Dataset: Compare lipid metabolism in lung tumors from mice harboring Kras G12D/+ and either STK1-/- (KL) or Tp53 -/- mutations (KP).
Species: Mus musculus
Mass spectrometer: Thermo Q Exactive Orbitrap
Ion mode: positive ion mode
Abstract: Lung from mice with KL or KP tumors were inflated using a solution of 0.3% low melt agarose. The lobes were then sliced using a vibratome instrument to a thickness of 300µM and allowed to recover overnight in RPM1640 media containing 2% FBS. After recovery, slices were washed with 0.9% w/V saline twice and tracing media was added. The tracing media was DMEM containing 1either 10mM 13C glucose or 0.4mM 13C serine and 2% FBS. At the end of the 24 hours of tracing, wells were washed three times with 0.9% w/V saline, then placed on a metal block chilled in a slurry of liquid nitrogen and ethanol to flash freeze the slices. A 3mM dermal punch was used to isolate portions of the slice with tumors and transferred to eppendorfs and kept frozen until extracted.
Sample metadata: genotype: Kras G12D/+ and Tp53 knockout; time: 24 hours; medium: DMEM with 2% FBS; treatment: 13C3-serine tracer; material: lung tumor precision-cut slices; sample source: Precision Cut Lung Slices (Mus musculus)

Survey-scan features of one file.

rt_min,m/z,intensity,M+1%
1.54,258.110,1.5e8,9
1.54,364.197,8.9e6,18
1.59,378.213,7.6e6,19
1.74,351.001,9.3e6,-
1.77,299.009,6.7e6,9
1.80,433.004,1.9e7,11
1.80,515.007,1.4e7,-
1.80,260.928,6.7e6,4
1.81,280.092,1.1e8,9
1.81,296.066,7.5e7,9
1.81,268.998,5.9e7,7
1.81,597.010,6.7e6,-
1.88,537.195,9.9e6,17
1.88,362.095,9.5e6,-
1.89,284.972,1.6e7,7
2.62,252.157,6.6e6,15
3.86,370.160,6.6e6,-
3.94,266.173,8.2e7,15
3.94,282.146,7.2e6,-
4.00,509.356,9.7e6,28
4.34,450.150,7.4e6,23
4.38,384.176,1.3e7,20
4.46,331.205,1.1e7,18
4.58,464.166,1.6e7,24
4.60,545.297,7.8e6,30
4.64,425.337,9.5e6,26
4.71,254.211,1.7e7,17
4.71,294.204,1.2e7,16
4.71,272.222,7.9e6,16
4.75,559.312,1.6e7,33
4.78,439.353,2.4e7,27
4.78,479.345,1.0e7,26
4.80,282.204,2.5e7,15
4.81,545.297,6.3e6,29
4.89,573.328,1.3e7,34
4.92,453.368,4.9e7,29
4.92,493.361,2.0e7,30
4.96,516.208,6.7e6,26
4.98,559.312,1.5e7,33
5.06,378.212,1.1e7,18
